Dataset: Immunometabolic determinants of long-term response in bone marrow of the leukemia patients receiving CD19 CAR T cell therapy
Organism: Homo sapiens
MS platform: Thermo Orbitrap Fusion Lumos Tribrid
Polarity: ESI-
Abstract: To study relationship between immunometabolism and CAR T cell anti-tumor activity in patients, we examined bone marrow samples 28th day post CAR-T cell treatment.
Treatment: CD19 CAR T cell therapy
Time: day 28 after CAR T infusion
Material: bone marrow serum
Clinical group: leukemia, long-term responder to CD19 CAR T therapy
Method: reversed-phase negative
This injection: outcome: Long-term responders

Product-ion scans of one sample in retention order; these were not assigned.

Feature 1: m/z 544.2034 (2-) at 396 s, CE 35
96.0084(0.031); 124.0396(0.028); 127.0505(0.058); 128.0345(0.093); 137.0712(0.055); 164.0707(0.054); 166.0613(0.045); 167.0452(0.077); 178.2998(0.050); 184.0717(0.085); 185.0558(0.064); 265.1292(0.247); 283.1396(0.377); 332.1237(0.160); 397.1823(0.175); 461.1663(0.042); 535.1957(0.372); 535.6949(0.110); 544.2009(1.000); 576.1928(0.067); 609.2252(0.031); 673.2094(0.067)

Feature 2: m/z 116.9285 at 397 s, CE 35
49.0079(0.010); 59.0135(0.011); 71.0498(0.037); 73.0290(0.074); 99.9252(1.000); 116.9279(0.542)

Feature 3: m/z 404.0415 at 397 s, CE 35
58.9586(0.022); 100.9325(0.086); 101.9404(0.099); 102.9482(0.109); 128.9274(0.035); 129.0550(0.183); 142.9430(0.141); 145.9300(0.046); 159.0107(0.031); 174.9554(0.046); 183.9819(0.032); 184.9898(0.117); 185.9975(0.022); 186.9327(0.054); 187.0055(1.000); 199.0053(0.035); 228.9795(0.137); 229.9873(0.066); 230.9951(0.052); 242.0604(0.023); 273.9772(0.038); 274.9847(0.096)

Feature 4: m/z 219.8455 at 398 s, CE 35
59.0134(0.870); 74.9906(0.246); 84.9042(0.257); 129.8667(1.000); 164.0648(0.249); 171.0559(0.237); 184.8760(0.349); 219.8446(0.589)

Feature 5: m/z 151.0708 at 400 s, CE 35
44.9978(0.069); 49.9235(0.029); 86.0509(0.360); 88.0665(1.000); 106.0770(0.660); 151.0699(0.066)

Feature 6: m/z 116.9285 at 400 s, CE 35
59.0134(0.014); 71.0498(0.035); 73.0290(0.063); 99.9252(1.000); 100.9254(0.014); 116.9279(0.551)

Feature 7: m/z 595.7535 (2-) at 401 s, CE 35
116.0712(0.017); 124.0399(0.015); 127.0509(0.024); 128.0349(0.030); 130.0617(0.016); 166.0617(0.049); 167.0458(0.039); 173.0927(0.016); 178.2945(0.044); 184.0722(0.166); 185.0563(0.019); 241.0935(0.022); 287.1352(0.016); 298.1151(0.034); 341.1453(0.014); 346.1355(0.050); 398.1670(0.081); 577.7415(0.014); 586.7454(0.160); 587.2472(0.034); 595.7507(1.000); 827.3537(0.047)

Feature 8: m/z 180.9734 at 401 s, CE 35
44.9977(1.000); 46.9879(0.016); 49.0035(0.295); 61.9335(0.018); 66.9988(0.019); 68.9953(0.116); 82.0483(0.015); 83.0110(0.017); 84.9900(0.016); 90.9038(0.026); 92.9194(0.137); 92.9932(0.425); 93.0341(0.020); 107.9370(0.017); 112.9851(0.048); 121.1509(0.016); 136.9829(0.188)

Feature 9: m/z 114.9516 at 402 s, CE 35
41.9981(0.142); 44.9977(0.358); 47.0020(0.323); 61.0053(0.080); 66.9986(0.123); 68.9953(0.674); 71.0135(0.107); 76.9781(0.081); 97.9308(1.000); 114.9510(0.768)

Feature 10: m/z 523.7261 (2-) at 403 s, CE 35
96.0084(0.040); 116.0709(0.065); 127.0504(0.051); 141.0662(0.037); 166.0612(0.335); 167.0454(0.022); 178.2979(0.259); 184.0716(0.488); 202.0822(0.124); 287.1355(0.025); 319.8394(0.021); 330.1802(0.022); 354.1763(0.033); 398.1660(0.098); 413.1737(0.054); 413.6753(0.024); 422.1783(0.034); 505.7126(0.041); 514.7185(0.268); 515.2206(0.100); 523.7238(1.000); 827.3556(0.051)

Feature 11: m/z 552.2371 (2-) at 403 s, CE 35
113.0351(0.054); 116.0713(0.037); 117.9624(0.035); 127.0505(0.135); 145.6823(0.034); 167.0452(0.082); 178.2982(0.292); 184.0716(0.137); 185.0558(0.037); 235.5428(0.037); 241.0930(0.210); 259.1037(0.078); 267.0454(0.036); 398.1668(0.065); 455.8236(0.035); 464.4476(0.036); 539.4474(0.037); 543.2294(0.192); 552.2348(1.000); 594.1412(0.042); 688.3747(0.033); 811.2482(0.037)

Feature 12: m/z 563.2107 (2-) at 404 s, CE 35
88.0396(0.112); 96.0084(0.161); 113.0351(0.046); 127.0507(0.058); 128.0343(0.136); 130.0613(0.220); 167.0453(0.064); 178.2946(0.232); 178.3044(0.046); 184.0717(0.072); 303.1209(0.046); 331.1403(0.054); 367.6412(0.102); 425.1558(0.113); 473.6643(0.047); 539.1982(0.155); 545.1970(0.113); 550.2260(0.055); 554.2032(0.742); 554.7041(0.177); 563.2088(1.000); 607.2491(0.188)

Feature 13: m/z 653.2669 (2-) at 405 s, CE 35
127.0509(0.030); 128.0349(0.039); 166.0618(0.038); 167.0458(0.037); 184.0722(0.153); 185.0562(0.034); 241.0935(0.032); 287.1352(0.025); 398.1670(0.111); 408.1153(0.020); 595.7506(0.029); 611.7356(0.024); 617.7357(0.031); 620.7416(0.023); 626.7405(0.066); 635.2542(0.051); 635.7482(0.079); 636.2477(0.022); 644.2590(0.362); 644.7599(0.112); 653.2643(1.000); 827.3546(0.061)

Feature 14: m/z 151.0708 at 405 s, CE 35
44.9978(0.073); 45.9304(0.033); 54.9986(0.042); 82.9933(0.039); 86.0508(0.404); 88.0665(1.000); 93.0338(0.031); 106.0770(0.727); 107.0497(0.117); 136.9014(0.034); 151.0701(0.137)

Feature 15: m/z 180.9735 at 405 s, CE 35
42.0650(0.012); 44.9977(1.000); 49.0035(0.324); 51.0504(0.015); 66.9088(0.016); 66.9986(0.023); 68.9953(0.094); 70.9911(0.014); 86.9860(0.015); 90.9039(0.031); 92.9194(0.175); 92.9932(0.412); 93.0342(0.025); 105.0182(0.016); 107.0466(0.017); 112.9849(0.062); 136.9829(0.173)

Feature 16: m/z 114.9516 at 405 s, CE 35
41.9981(0.137); 44.9977(0.355); 45.0362(0.065); 46.8990(0.064); 47.0021(0.161); 49.9431(0.064); 50.9903(0.065); 66.9986(0.076); 68.9953(0.517); 71.0135(0.094); 97.9308(1.000); 114.9509(0.657)

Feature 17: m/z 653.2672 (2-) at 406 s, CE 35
127.0506(0.076); 128.0346(0.101); 149.6133(0.117); 149.6234(0.136); 149.6332(0.075); 166.0613(0.105); 167.0454(0.090); 184.0719(0.381); 185.0558(0.092); 241.0933(0.079); 398.1665(0.243); 399.1694(0.117); 596.2523(0.076); 618.2365(0.073); 621.2442(0.084); 627.2434(0.135); 635.7540(0.132); 636.2498(0.170); 644.7608(1.000); 645.2615(0.410); 654.7689(0.152); 828.3580(0.131)

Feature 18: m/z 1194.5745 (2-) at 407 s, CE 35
130.0866(0.080); 167.0453(0.123); 178.2980(0.205); 184.0718(0.077); 349.1867(0.056); 357.1587(0.236); 365.1813(0.058); 409.1717(0.490); 410.1750(0.091); 441.2826(0.084); 453.1976(0.067); 466.2405(0.147); 661.3663(0.642); 662.3695(0.179); 758.3822(0.109); 872.4609(0.209); 873.4647(0.079); 982.4276(0.068); 1185.5660(0.146); 1186.0668(0.197); 1186.5688(0.151); 1194.5710(1.000)

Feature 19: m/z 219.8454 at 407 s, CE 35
49.0734(0.190); 59.0134(1.000); 129.8666(0.507); 152.9427(0.186); 205.0566(0.183); 219.8438(0.288)

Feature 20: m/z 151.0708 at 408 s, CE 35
44.9978(0.063); 86.0508(0.334); 88.0665(1.000); 106.0770(0.717); 119.9798(0.032); 151.0699(0.106)

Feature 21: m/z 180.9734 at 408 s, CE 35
44.9977(1.000); 49.0035(0.233); 66.9986(0.014); 67.0184(0.013); 68.9493(0.014); 68.9953(0.102); 90.9039(0.025); 92.0224(0.016); 92.9194(0.140); 92.9932(0.375); 94.9934(0.027); 112.9851(0.047); 136.9829(0.180); 138.9826(0.015); 146.8228(0.013); 152.0654(0.014)

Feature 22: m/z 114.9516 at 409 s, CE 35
41.9982(0.129); 42.0492(0.064); 44.9977(0.299); 47.0020(0.193); 56.0449(0.066); 66.9985(0.123); 68.9953(0.430); 71.0136(0.079); 77.0691(0.056); 97.9308(1.000); 107.1087(0.060); 114.9510(0.592)

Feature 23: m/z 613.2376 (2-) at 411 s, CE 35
96.0085(0.132); 149.5601(0.138); 149.5775(0.133); 149.5953(0.186); 149.6035(0.431); 149.6130(0.740); 149.6230(1.000); 149.6327(0.512); 149.6418(0.378); 149.6500(0.159); 149.6589(0.177); 178.2969(0.319); 202.5334(0.137); 212.1032(0.414); 241.7849(0.135); 263.0291(0.144); 350.4616(0.172); 381.4019(0.147); 604.2304(0.843); 604.7345(0.242); 607.2517(0.252); 613.2346(0.810)

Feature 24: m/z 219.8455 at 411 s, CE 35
59.0134(1.000); 74.9904(0.337); 76.9996(0.264); 93.9784(0.279); 121.1363(0.223); 125.1023(0.232); 129.8667(0.725); 141.8260(0.242); 183.1879(0.247); 214.9984(0.249); 219.8443(0.254)

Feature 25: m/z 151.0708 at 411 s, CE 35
44.9978(0.069); 75.0043(0.040); 86.0508(0.365); 88.0665(1.000); 106.0770(0.668); 114.0910(0.031); 151.0700(0.100)

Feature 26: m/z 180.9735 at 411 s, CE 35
44.9977(1.000); 49.0035(0.254); 66.9986(0.019); 68.9953(0.104); 90.9039(0.045); 92.9194(0.186); 92.9932(0.440); 112.9851(0.068); 117.0154(0.018); 136.9829(0.194)

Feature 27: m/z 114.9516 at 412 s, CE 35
41.9982(0.143); 44.9977(0.273); 47.0020(0.302); 53.9236(0.066); 64.9059(0.075); 66.9985(0.125); 68.9953(0.454); 71.0135(0.137); 88.0509(0.069); 97.9308(1.000); 114.9510(0.635)

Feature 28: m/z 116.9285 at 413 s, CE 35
59.0134(0.013); 71.0498(0.029); 73.0290(0.059); 99.9252(1.000); 116.9279(0.610)

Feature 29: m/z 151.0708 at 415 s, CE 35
44.9979(0.051); 86.0070(0.028); 86.0508(0.426); 88.0665(1.000); 106.0769(0.629); 151.0699(0.093)

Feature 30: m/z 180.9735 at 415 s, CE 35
44.9977(1.000); 49.0035(0.270); 68.9953(0.119); 68.9976(0.030); 78.9996(0.016); 79.0501(0.014); 90.9038(0.045); 92.9194(0.203); 92.9932(0.429); 112.9852(0.034); 127.0603(0.015); 136.9829(0.194)

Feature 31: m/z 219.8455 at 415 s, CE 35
59.0134(1.000); 74.9903(0.172); 120.8841(0.176); 126.0503(0.185); 129.8667(0.643); 219.8443(0.213)

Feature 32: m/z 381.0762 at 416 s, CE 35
68.9955(0.027); 79.9569(0.854); 80.9648(0.467); 91.9119(0.015); 112.9851(0.050); 134.0608(0.025); 146.0606(0.035); 153.9140(0.012); 168.2027(0.012); 176.1570(0.012); 197.0842(0.035); 212.1075(0.255); 213.8880(0.015); 218.0040(0.014); 226.0743(0.046); 227.1196(0.023); 240.0900(0.131); 241.0966(0.013); 255.1134(1.000); 256.1170(0.043); 257.1300(0.015); 352.7427(0.013)

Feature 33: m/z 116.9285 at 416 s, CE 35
49.0080(0.010); 59.0134(0.010); 71.0498(0.027); 73.0290(0.052); 99.9252(1.000); 100.9253(0.011); 116.9279(0.604)

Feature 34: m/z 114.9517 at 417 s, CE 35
44.9977(0.279); 47.0019(0.406); 66.9985(0.101); 68.9953(0.423); 71.0135(0.120); 93.0994(0.075); 97.9307(1.000); 114.9510(0.785)

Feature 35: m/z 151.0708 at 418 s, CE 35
44.9978(0.052); 86.0508(0.460); 88.0665(1.000); 91.0689(0.039); 106.0770(0.549); 124.0135(0.034); 151.0701(0.085)

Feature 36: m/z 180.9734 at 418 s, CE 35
44.9977(1.000); 46.9879(0.016); 49.0035(0.240); 63.0110(0.014); 63.9849(0.016); 67.0186(0.017); 68.9953(0.104); 90.9038(0.044); 92.9194(0.159); 92.9933(0.400); 93.9300(0.013); 94.9933(0.019); 96.9884(0.019); 104.9952(0.023); 112.9850(0.065); 114.0544(0.013); 136.9829(0.181); 137.8696(0.016); 146.1881(0.014)

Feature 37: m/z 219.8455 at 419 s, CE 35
44.9979(0.224); 49.0045(0.152); 59.0134(1.000); 78.9005(0.173); 129.8665(0.568); 184.8759(0.221); 212.9675(0.208); 219.8444(0.363)

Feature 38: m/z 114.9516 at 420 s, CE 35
40.0539(0.084); 41.9981(0.117); 44.0412(0.077); 44.9977(0.305); 47.0020(0.329); 52.9178(0.066); 66.9987(0.075); 68.9953(0.520); 71.0134(0.151); 97.9307(1.000); 114.9510(0.547)

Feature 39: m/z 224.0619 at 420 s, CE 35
52.0047(0.021); 71.0135(0.022); 79.9570(0.043); 89.9165(0.037); 91.9116(0.036); 96.9595(1.000); 116.8902(0.020); 161.9804(0.019)

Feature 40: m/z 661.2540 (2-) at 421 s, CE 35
104.0350(0.024); 127.0509(0.048); 128.0349(0.043); 137.0717(0.041); 166.0617(0.030); 167.0458(0.055); 172.0763(0.019); 178.2997(0.021); 184.0722(0.089); 265.1298(0.216); 283.1401(0.315); 397.1830(0.128); 479.1920(0.027); 504.2238(0.033); 536.2134(0.073); 566.2238(0.041); 609.2260(0.030); 643.2405(0.019); 652.2458(0.200); 652.7457(0.085); 661.2512(1.000); 907.3066(0.019)

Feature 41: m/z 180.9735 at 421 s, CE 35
44.9977(1.000); 49.0035(0.254); 57.0341(0.014); 66.9985(0.031); 67.0185(0.027); 68.9953(0.122); 77.0029(0.016); 90.9036(0.024); 92.9194(0.141); 92.9933(0.432); 93.0339(0.018); 94.9936(0.018); 97.0654(0.015); 104.9953(0.017); 112.9849(0.057); 136.9829(0.180); 152.9043(0.014); 163.1628(0.016); 180.9732(0.014)

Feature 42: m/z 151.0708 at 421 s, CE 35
44.9978(0.060); 54.9986(0.037); 55.9015(0.038); 86.0508(0.414); 88.0665(1.000); 106.0770(0.695); 114.8515(0.031); 134.9656(0.033); 151.0702(0.108)

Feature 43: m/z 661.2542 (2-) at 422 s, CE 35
104.0350(0.087); 127.0510(0.172); 128.0349(0.155); 137.0717(0.135); 166.0618(0.105); 167.0458(0.215); 184.0723(0.352); 265.1299(0.719); 266.1330(0.221); 283.1402(1.000); 284.1434(0.303); 397.1831(0.381); 398.1859(0.178); 504.2241(0.080); 536.2136(0.167); 537.2163(0.151); 567.2268(0.083); 609.2286(0.111); 652.7480(0.920); 653.2477(0.422); 653.7467(0.089); 662.7551(0.297)

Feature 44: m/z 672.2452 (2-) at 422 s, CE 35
127.0509(0.024); 137.0715(0.028); 149.6130(0.026); 149.6229(0.033); 149.6327(0.019); 167.0456(0.033); 184.0722(0.038); 265.1298(0.194); 283.1401(0.276); 284.1435(0.018); 335.0968(0.019); 397.1830(0.106); 501.1734(0.027); 558.1949(0.064); 588.2064(0.036); 609.2260(0.022); 663.2371(0.194); 663.7371(0.078); 672.2424(1.000); 770.2747(0.017); 802.2642(0.021); 832.2728(0.019)

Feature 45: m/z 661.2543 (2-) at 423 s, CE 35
127.0506(0.124); 128.0347(0.100); 137.0713(0.098); 166.0614(0.073); 167.0454(0.154); 178.2936(0.449); 178.3035(0.092); 184.0718(0.195); 265.1292(0.505); 266.1329(0.192); 283.1398(0.602); 284.1429(0.263); 397.1825(0.224); 398.1856(0.162); 504.2227(0.071); 536.2126(0.085); 537.2172(0.102); 647.2493(0.074); 653.2485(0.541); 653.7496(0.269); 662.7551(1.000); 663.2560(0.144)

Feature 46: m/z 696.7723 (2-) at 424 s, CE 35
127.0510(0.041); 128.0350(0.029); 137.0717(0.041); 166.0618(0.021); 167.0458(0.043); 184.0723(0.066); 265.1299(0.222); 266.1332(0.019); 283.1403(0.340); 284.1435(0.028); 313.1302(0.019); 331.1407(0.043); 397.1833(0.129); 496.2191(0.022); 607.2513(0.142); 608.2538(0.039); 609.2264(0.038); 637.2617(0.052); 678.7607(0.019); 687.7654(0.214); 688.2658(0.154); 696.7703(1.000)

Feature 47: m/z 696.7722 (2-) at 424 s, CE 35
96.0088(0.074); 127.0509(0.148); 128.0349(0.116); 137.0716(0.130); 167.0458(0.166); 184.0723(0.215); 265.1298(0.628); 266.1330(0.171); 283.1401(1.000); 284.1433(0.252); 331.1406(0.117); 397.1833(0.341); 398.1859(0.145); 607.2510(0.309); 608.2537(0.280); 637.2617(0.105); 638.2650(0.114); 679.2616(0.082); 688.2664(0.793); 688.7662(0.411); 689.2653(0.130); 698.2737(0.539)

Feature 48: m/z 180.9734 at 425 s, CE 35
44.9977(1.000); 49.0035(0.257); 66.9986(0.017); 67.0186(0.029); 68.9953(0.130); 90.9038(0.035); 92.9194(0.144); 92.9932(0.360); 94.9934(0.025); 97.0655(0.019); 97.0705(0.012); 104.9954(0.026); 112.9851(0.040); 116.9954(0.014); 132.9899(0.018); 136.9829(0.153)

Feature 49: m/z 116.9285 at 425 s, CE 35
66.9985(0.013); 71.0498(0.028); 73.0291(0.060); 99.9252(1.000); 116.9279(0.598)

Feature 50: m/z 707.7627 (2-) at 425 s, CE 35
127.0509(0.033); 137.0716(0.040); 167.0457(0.039); 184.0722(0.041); 265.1298(0.239); 266.1329(0.024); 283.1401(0.355); 284.1433(0.033); 297.0850(0.047); 397.1832(0.152); 444.1536(0.037); 572.2115(0.035); 607.2516(0.034); 609.2267(0.028); 629.2328(0.125); 630.2347(0.034); 659.2430(0.033); 698.7564(0.198); 699.2562(0.185); 707.7608(1.000); 873.2994(0.023); 903.3115(0.023)

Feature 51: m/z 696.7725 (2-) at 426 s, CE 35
127.0510(0.106); 128.0350(0.076); 137.0717(0.090); 167.0458(0.111); 184.0723(0.138); 265.1298(0.389); 266.1330(0.157); 283.1402(0.554); 284.1433(0.231); 331.1406(0.069); 397.1830(0.204); 398.1860(0.128); 607.2507(0.142); 608.2536(0.187); 609.2552(0.099); 638.2637(0.069); 679.7621(0.077); 688.7674(0.674); 689.2664(0.255); 689.7668(0.070); 698.2733(1.000); 698.7745(0.258)

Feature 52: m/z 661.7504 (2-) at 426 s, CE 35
96.0087(0.050); 127.0507(0.066); 128.0348(0.063); 137.0716(0.052); 166.0616(0.040); 167.0457(0.098); 178.2958(0.155); 184.0721(0.129); 265.1297(0.380); 283.1401(0.497); 380.1563(0.057); 397.1830(0.172); 479.1924(0.041); 504.2241(0.048); 536.2142(0.095); 566.2250(0.072); 643.7386(0.041); 652.2466(0.185); 652.7413(0.370); 653.2413(0.134); 661.7485(1.000); 907.3069(0.054)

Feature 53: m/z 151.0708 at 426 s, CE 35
44.9979(0.045); 51.0693(0.031); 82.9934(0.041); 86.0509(0.382); 88.0665(1.000); 106.0770(0.622); 107.0501(0.043); 136.9970(0.034); 140.1462(0.037); 151.0701(0.108)

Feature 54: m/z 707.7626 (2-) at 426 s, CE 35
127.0509(0.098); 137.0716(0.137); 167.0457(0.121); 184.0723(0.115); 265.1299(0.695); 266.1330(0.181); 283.1402(1.000); 284.1434(0.284); 297.0851(0.115); 397.1833(0.336); 398.1860(0.155); 444.1534(0.085); 608.2542(0.072); 629.2329(0.225); 630.2355(0.218); 660.2465(0.080); 693.2575(0.070); 699.2577(0.766); 699.7574(0.369); 700.2566(0.130); 709.2634(0.725); 874.3035(0.065)

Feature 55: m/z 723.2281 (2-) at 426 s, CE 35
127.0508(0.028); 137.0715(0.027); 167.0455(0.022); 178.2952(0.065); 184.0721(0.047); 265.1298(0.170); 283.1401(0.254); 337.0597(0.021); 380.1566(0.023); 397.1834(0.077); 434.0759(0.029); 478.2093(0.024); 607.2517(0.021); 643.6996(0.028); 644.2031(0.049); 644.7043(0.027); 661.1699(0.038); 701.2313(0.070); 701.7328(0.073); 714.2218(0.079); 714.7227(0.114); 723.2267(1.000)

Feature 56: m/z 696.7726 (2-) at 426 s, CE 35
127.0506(0.022); 137.0712(0.023); 167.0455(0.019); 178.2985(0.066); 184.0718(0.039); 265.1295(0.096); 266.1328(0.051); 283.1398(0.133); 284.1429(0.075); 285.1457(0.021); 397.1829(0.051); 398.1857(0.035); 399.1883(0.017); 607.2521(0.031); 608.2534(0.051); 609.2555(0.036); 683.2712(0.017); 689.2687(0.184); 689.7680(0.055); 698.2739(1.000); 698.7754(0.255); 699.2776(0.039)

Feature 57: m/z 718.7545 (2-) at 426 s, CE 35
127.0509(0.057); 137.0716(0.085); 167.0456(0.051); 184.0722(0.046); 265.1298(0.429); 266.1329(0.042); 283.1402(0.583); 284.1434(0.058); 297.0851(0.044); 397.1833(0.269); 398.1859(0.041); 629.2327(0.044); 651.2150(0.044); 691.7135(0.135); 692.2139(0.126); 700.7186(0.279); 701.2200(0.240); 708.7497(0.087); 709.2477(0.082); 709.7291(0.134); 710.2307(0.122); 718.7518(1.000)

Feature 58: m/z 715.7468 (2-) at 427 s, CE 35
127.0508(0.037); 137.0716(0.039); 167.0459(0.034); 178.3008(0.039); 184.0723(0.041); 265.1298(0.226); 283.1401(0.357); 284.1431(0.039); 397.1832(0.126); 607.2506(0.051); 645.1989(0.094); 696.7708(0.058); 697.2712(0.154); 697.7739(0.056); 700.7393(0.030); 701.2400(0.041); 706.7397(0.067); 707.2397(0.098); 715.7442(1.000); 774.2399(0.034); 889.2676(0.041); 1016.2919(0.034)

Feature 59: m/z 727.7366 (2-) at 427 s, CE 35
127.0509(0.091); 137.0716(0.121); 167.0457(0.082); 178.2967(0.180); 265.1298(0.619); 266.1330(0.083); 283.1401(1.000); 284.1429(0.101); 397.1831(0.522); 663.1677(0.092); 681.1783(0.087); 691.7118(0.315); 692.2137(0.306); 700.2200(0.116); 700.7177(0.936); 701.2189(0.829); 709.7231(0.613); 710.2236(0.632); 719.2281(0.098); 727.7319(0.160); 774.1998(0.080); 986.2438(0.089)

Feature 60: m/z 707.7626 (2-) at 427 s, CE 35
127.0506(0.070); 137.0713(0.103); 167.0455(0.058); 178.2984(0.254); 184.0719(0.085); 265.1293(0.411); 266.1327(0.126); 283.1399(0.580); 284.1432(0.220); 297.0847(0.090); 397.1829(0.251); 398.1858(0.104); 608.2515(0.054); 629.2338(0.096); 630.2346(0.117); 631.2379(0.070); 693.7579(0.082); 699.7578(0.679); 700.2565(0.236); 700.7565(0.090); 709.2633(1.000); 709.7636(0.382)

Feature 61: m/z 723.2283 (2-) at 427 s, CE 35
113.0352(0.024); 127.0507(0.039); 137.0714(0.031); 167.0455(0.029); 178.2943(0.117); 184.0717(0.044); 265.1294(0.205); 266.1322(0.042); 283.1398(0.310); 284.1431(0.073); 397.1826(0.090); 398.1844(0.032); 607.2504(0.034); 644.7023(0.040); 662.1732(0.030); 702.2332(0.047); 709.2221(0.025); 715.2238(0.122); 715.7234(0.124); 716.2236(0.100); 724.7303(1.000); 725.2305(0.754)

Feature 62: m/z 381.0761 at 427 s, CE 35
59.0135(0.014); 68.9954(0.019); 79.9569(0.926); 80.9647(0.269); 112.9851(0.036); 120.0449(0.013); 122.0607(0.023); 134.0605(0.031); 136.0763(0.023); 159.0560(0.020); 197.0842(0.011); 212.1075(0.077); 214.1232(0.013); 226.0742(0.019); 239.0822(0.015); 240.0897(0.068); 242.1059(0.011); 255.1134(1.000); 256.1163(0.039); 257.1289(0.068); 301.1193(0.016); 381.0751(0.013)

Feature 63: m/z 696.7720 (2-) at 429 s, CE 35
96.0088(0.090); 127.0509(0.123); 128.0349(0.090); 137.0716(0.126); 167.0458(0.148); 184.0722(0.158); 265.1298(0.665); 283.1401(1.000); 284.1433(0.087); 331.1404(0.106); 380.1563(0.107); 397.1831(0.210); 607.2507(0.370); 608.2532(0.113); 637.2609(0.176); 679.2520(0.089); 679.7529(0.081); 687.7641(0.151); 688.2579(0.687); 688.7586(0.476); 696.7698(0.680); 978.3444(0.073)
